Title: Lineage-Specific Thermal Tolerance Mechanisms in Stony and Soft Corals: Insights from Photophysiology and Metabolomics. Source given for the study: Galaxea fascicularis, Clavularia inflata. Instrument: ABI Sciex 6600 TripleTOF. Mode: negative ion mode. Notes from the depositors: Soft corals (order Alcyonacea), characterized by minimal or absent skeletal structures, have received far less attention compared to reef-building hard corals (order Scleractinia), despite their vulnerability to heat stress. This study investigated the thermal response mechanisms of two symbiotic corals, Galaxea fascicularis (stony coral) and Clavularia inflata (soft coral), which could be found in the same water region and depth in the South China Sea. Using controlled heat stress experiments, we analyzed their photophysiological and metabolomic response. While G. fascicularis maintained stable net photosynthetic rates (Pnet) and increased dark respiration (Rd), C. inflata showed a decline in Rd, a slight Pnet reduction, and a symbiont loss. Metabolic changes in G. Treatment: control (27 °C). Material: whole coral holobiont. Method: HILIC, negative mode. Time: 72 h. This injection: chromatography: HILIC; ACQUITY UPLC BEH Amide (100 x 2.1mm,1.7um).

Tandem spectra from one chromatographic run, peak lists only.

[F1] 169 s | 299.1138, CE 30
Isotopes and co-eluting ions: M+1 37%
- {203.0803, 100}
- {223.0203, 52}
- {228.1175, 71}

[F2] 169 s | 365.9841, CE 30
- {112.9572, 100}
- {117.9715, 85}
- {138.9700, 74}
- {148.8692, 38}
- {150.8628, 19}
- {159.0221, 40}
- {245.9723, 25}

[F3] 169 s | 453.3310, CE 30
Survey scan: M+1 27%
- {125.0736, 18}
- {127.0514, 37}
- {143.0790, 11}
- {145.0608, 100}
- {169.0611, 9}
- {187.0705, 33}
- {241.1227, 7}
- {453.3296, 68}

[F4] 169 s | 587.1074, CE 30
- {112.0432, 12}
- {358.9904, 19}
- {433.0737, 99}
- {462.2313, 21}
- {462.2824, 74}
- {462.3012, 100}
- {537.3694, 65}
- {537.3860, 17}
- {560.2608, 12}
- {587.1074, 77}

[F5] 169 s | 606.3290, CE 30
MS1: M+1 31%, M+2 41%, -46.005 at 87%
- {331.2560, 100}
- {396.0619, 11}
- {556.3176, 45}
- {556.3362, 18}

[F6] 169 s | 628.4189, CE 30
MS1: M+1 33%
- {132.8842, 5}
- {218.1095, 13}
- {236.1142, 9}
- {365.3125, 73}
- {365.3375, 8}
- {409.3057, 100}
- {409.3371, 8}

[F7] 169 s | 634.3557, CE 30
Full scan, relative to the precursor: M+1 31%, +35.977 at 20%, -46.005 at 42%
- {283.2322, 10}
- {296.1578, 10}
- {327.2206, 11}
- {451.2728, 8}
- {546.3226, 19}
- {584.3720, 14}
- {607.3116, 22}
- {607.3432, 100}
- {607.3689, 17}
- {634.3607, 30}

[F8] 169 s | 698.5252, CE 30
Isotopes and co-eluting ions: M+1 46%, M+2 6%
- {648.4251, 13}
- {698.5170, 100}

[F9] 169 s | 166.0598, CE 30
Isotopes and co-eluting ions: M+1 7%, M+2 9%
- {80.0361, 100}

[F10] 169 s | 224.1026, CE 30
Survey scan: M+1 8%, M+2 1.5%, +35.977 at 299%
- {79.9558, 100}

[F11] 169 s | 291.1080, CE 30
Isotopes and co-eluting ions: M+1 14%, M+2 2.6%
- {122.0705, 100}

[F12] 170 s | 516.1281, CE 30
- {148.0099, 8}
- {193.9784, 7}
- {246.9852, 9}
- {466.3293, 100}
